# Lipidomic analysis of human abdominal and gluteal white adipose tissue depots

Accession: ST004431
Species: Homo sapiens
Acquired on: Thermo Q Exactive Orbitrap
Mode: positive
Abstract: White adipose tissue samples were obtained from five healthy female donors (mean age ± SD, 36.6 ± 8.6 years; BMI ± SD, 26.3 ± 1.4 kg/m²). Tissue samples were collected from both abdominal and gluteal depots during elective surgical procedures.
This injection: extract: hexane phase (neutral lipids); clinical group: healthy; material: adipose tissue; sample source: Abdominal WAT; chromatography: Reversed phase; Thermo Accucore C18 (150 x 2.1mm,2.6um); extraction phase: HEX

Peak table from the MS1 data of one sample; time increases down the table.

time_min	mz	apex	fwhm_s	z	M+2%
23.58	1063.772	2.6e5	13	-	-
23.58	996.894	2.6e5	42	-	-
23.58	1038.983	2.1e5	21	-	-
23.58	393.291	2.1e5	85	-	-
23.58	647.385	1.5e5	48	-	-
23.58	686.203	1.5e5	32	-	-
23.58	767.698	1.5e5	16	-	-
23.62	995.784	9.2e5	18	-	-
23.62	1022.793	7.4e5	21	1	-
23.62	544.459	5.0e5	563	-	-
23.62	1004.915	5.0e5	16	1	-
23.62	1181.045	4.3e5	42	1	-
23.62	989.936	1.6e5	16	-	-
23.62	313.366	1.6e5	18	-	-
23.66	603.536	1.6e6	18	1	-
23.66	291.254	2.8e5	565	-	-
23.66	1131.759	2.0e5	16	-	-
23.71	977.852	1.0e6	11	-	-
23.71	1129.014	9.3e5	37	1	-
23.71	966.886	6.9e5	26	1	-
23.71	638.573	6.0e5	589	-	-
23.71	847.760	5.9e5	352	-	-
23.71	825.812	5.3e5	11	-	-
23.71	921.826	4.2e5	11	-	-
23.71	293.197	2.1e5	563	-	-
23.71	460.364	2.0e5	34	-	-
23.71	273.185	1.8e5	34	-	-
23.71	597.442	1.4e5	29	-	-
23.71	388.343	1.3e5	16	-	-
23.75	395.364	9.8e5	650	-	-
23.75	1155.028	8.6e5	34	1	-
23.75	968.901	5.5e5	21	1	-
23.75	424.364	4.1e5	47	-	-
23.75	838.786	3.3e5	58	1	-
23.75	674.413	2.9e5	547	-	-
23.75	1076.982	2.8e5	24	-	-
23.75	502.375	2.8e5	130	-	-
23.75	810.755	2.8e5	277	-	-
23.79	1104.001	4.5e5	40	-	-
23.79	1037.751	3.5e5	19	-	-
23.79	516.391	1.7e5	18	-	-
23.79	314.278	1.6e5	18	-	-
23.79	252.189	1.3e5	37	-	-
23.84	978.908	1.0e6	19	1	-
23.84	908.000	7.4e5	16	-	-
23.84	997.785	5.8e5	40	1	-
23.84	710.595	1.8e5	32	-	-
23.88	906.705	1.4e6	13	1	-
23.88	1047.782	1.2e6	21	1	19
23.88	906.679	8.5e5	16	-	-
23.88	1115.770	5.9e5	19	1	-
23.88	911.877	5.8e5	24	-	-
23.88	341.306	3.4e5	621	-	-
23.88	565.568	2.5e5	29	-	-
23.88	600.469	2.4e5	542	-	-
23.88	1034.913	2.2e5	16	-	-
23.88	628.501	1.2e5	13	-	-
23.93	969.765	1.0e6	21	1	62
23.93	578.524	6.0e5	40	-	-
23.93	1105.738	2.8e5	21	1	-
23.93	531.410	1.4e5	53	-	-
23.97	940.871	8.5e5	16	1	-
23.97	996.781	7.9e5	40	-	-
23.97	930.782	5.0e5	21	-	-
23.97	1183.757	2.5e5	19	-	-
23.97	265.180	1.9e5	560	-	-
24.02	867.780	1.2e6	13	1	-
24.02	313.366	2.0e5	526	-	-
24.02	759.224	1.9e5	544	-	-
24.02	527.436	1.7e5	37	-	-
24.02	536.167	1.6e5	42	-	-
24.02	553.416	1.6e5	21	-	-
24.06	591.572	1.6e6	24	1	-
24.06	824.809	1.1e6	13	-	-
24.06	873.829	4.9e5	13	1	-
24.06	1036.928	3.2e5	24	-	-
24.06	614.484	3.0e5	571	-	-
24.06	296.231	1.4e5	45	-	-
24.10	1008.897	3.0e5	11	-	-
24.10	572.490	1.6e5	265	-	-
24.15	1021.765	6.5e5	13	1	-
24.15	943.748	6.1e5	16	1	53
24.15	551.505	5.9e5	24	-	-
24.15	881.722	5.5e5	13	-	-
24.15	986.806	4.2e5	13	1	-
24.15	952.891	3.8e5	13	1	-
24.15	1089.752	3.4e5	13	1	-
24.15	728.518	2.5e5	143	-	-
24.15	1011.736	2.0e5	11	-	-
24.15	1079.723	2.0e5	11	-	-
24.15	808.741	2.0e5	274	-	-
24.15	326.233	1.5e5	21	-	-
24.15	1144.033	1.4e5	16	-	-
24.15	300.217	1.4e5	21	-	-
24.19	977.852	8.0e5	19	1	-
24.19	881.910	6.0e5	16	-	-
24.19	526.433	5.3e5	652	-	-
24.19	1040.998	4.7e5	32	1	-
24.19	880.976	4.5e5	13	-	-
24.19	517.431	4.2e5	597	-	-
24.19	988.023	3.3e5	13	-	-
24.19	1039.947	3.3e5	37	-	-
24.19	1059.853	3.3e5	16	1	-
24.19	902.855	2.5e5	16	-	-
24.19	837.775	2.2e5	259	-	-
24.19	930.889	2.2e5	34	1	-
24.19	285.243	2.0e5	568	-	-
24.19	819.729	1.7e5	16	-	-
24.19	597.441	1.5e5	21	-	-
24.19	283.227	1.3e5	29	-	-
24.24	1017.883	8.2e5	18	1	30
24.24	841.763	5.4e5	13	1	-
24.24	923.805	4.9e5	19	1	-
24.24	354.286	2.9e5	531	-	-
24.24	593.551	2.5e5	11	-	-
24.24	483.410	2.0e5	542	-	-
24.24	778.657	1.8e5	24	-	-
24.24	769.712	1.7e5	203	-	-
24.24	686.204	1.6e5	45	-	-
24.24	844.742	1.5e5	310	-	-
24.24	772.544	1.4e5	21	-	-
24.24	308.280	1.4e5	64	-	-
24.24	670.563	1.4e5	26	-	-
24.28	565.556	1.4e6	13	1	-
24.28	847.813	9.8e5	13	1	-
24.28	1067.013	4.7e5	24	1	-
24.28	1183.060	4.2e5	34	1	-
24.28	792.710	2.9e5	227	-	-
24.28	891.785	2.3e5	510	-	-
24.28	916.788	2.1e5	32	-	-
24.28	288.254	1.6e5	529	-	-
24.33	968.903	9.1e5	16	1	-
24.33	1038.941	3.9e5	32	-	-
24.33	1014.983	3.3e5	13	1	-
24.33	993.810	2.7e5	11	-	-
24.33	766.694	2.7e5	280	-	-
24.33	1188.016	1.7e5	19	1	-
24.33	545.462	1.6e5	462	-	-
24.37	941.796	9.0e5	21	1	-
24.37	920.769	3.8e5	13	-	-
24.37	850.824	2.5e5	11	-	-
24.37	973.856	1.6e5	13	-	-
24.37	626.236	1.3e5	34	-	-
24.41	897.789	1.4e6	16	-	-
24.41	898.791	1.3e6	18	-	-
24.41	793.712	1.5e5	129	-	-
24.41	681.485	1.4e5	491	-	-
24.41	291.196	1.4e5	29	-	-
24.41	285.206	1.3e5	34	-	-
24.46	878.856	7.2e5	16	1	-
24.46	891.822	2.7e5	110	-	-
24.46	867.822	2.2e5	48	-	-
24.50	1157.043	1.2e6	32	1	-
24.50	516.427	1.1e6	595	-	-
24.50	1033.839	1.0e6	19	1	25
24.50	1162.000	3.9e5	32	1	-
24.50	661.613	3.7e5	24	1	-
24.50	1023.811	3.3e5	19	-	-
24.50	890.782	3.0e5	529	-	-
24.50	1032.955	2.9e5	16	1	-
24.50	1169.815	1.9e5	11	-	-
24.50	283.176	1.5e5	37	-	-
24.55	794.725	6.2e5	365	1	-
24.55	904.872	6.2e5	19	1	-
24.55	821.797	5.3e5	13	1	-
24.55	1105.009	4.0e5	42	1	37
24.55	1101.829	3.0e5	18	-	-
24.55	1050.828	3.0e5	19	-	-
24.55	429.374	2.1e5	135	-	-
24.55	1109.965	1.8e5	16	-	-
24.55	460.364	1.8e5	521	-	-
24.55	328.012	1.6e5	16	-	-
24.55	738.662	1.2e5	19	-	-
24.59	1026.940	3.5e5	19	1	-
24.59	859.757	2.7e5	19	1	-
24.59	640.588	1.6e5	507	-	-
24.63	949.856	1.2e6	16	1	-
24.63	1007.841	9.9e5	34	1	34
24.63	921.826	9.1e5	19	1	-
24.63	1131.026	7.3e5	53	1	-
24.63	975.870	4.7e5	13	1	-
24.63	915.779	3.7e5	13	-	-
24.63	268.199	1.7e5	37	-	-
24.63	284.962	1.4e5	26	-	-
24.68	852.841	4.6e5	13	1	-
24.68	1135.980	3.4e5	42	1	-
24.68	866.815	2.9e5	48	-	-
24.68	344.228	1.4e5	21	-	-
24.72	403.234	3.1e5	579	-	-
24.72	425.135	1.8e5	208	-	-
24.72	636.558	1.7e5	547	-	-
24.72	270.279	1.5e5	21	-	-
24.72	850.821	1.3e5	11	-	-
24.77	997.797	3.8e5	13	1	38
24.77	1143.792	2.6e5	13	-	-
24.77	778.657	1.2e5	19	-	-
24.81	1007.824	1.3e6	13	1	-
24.81	934.980	1.2e6	19	1	25
24.81	934.960	9.6e5	16	1	-
24.81	934.805	7.2e5	21	1	-
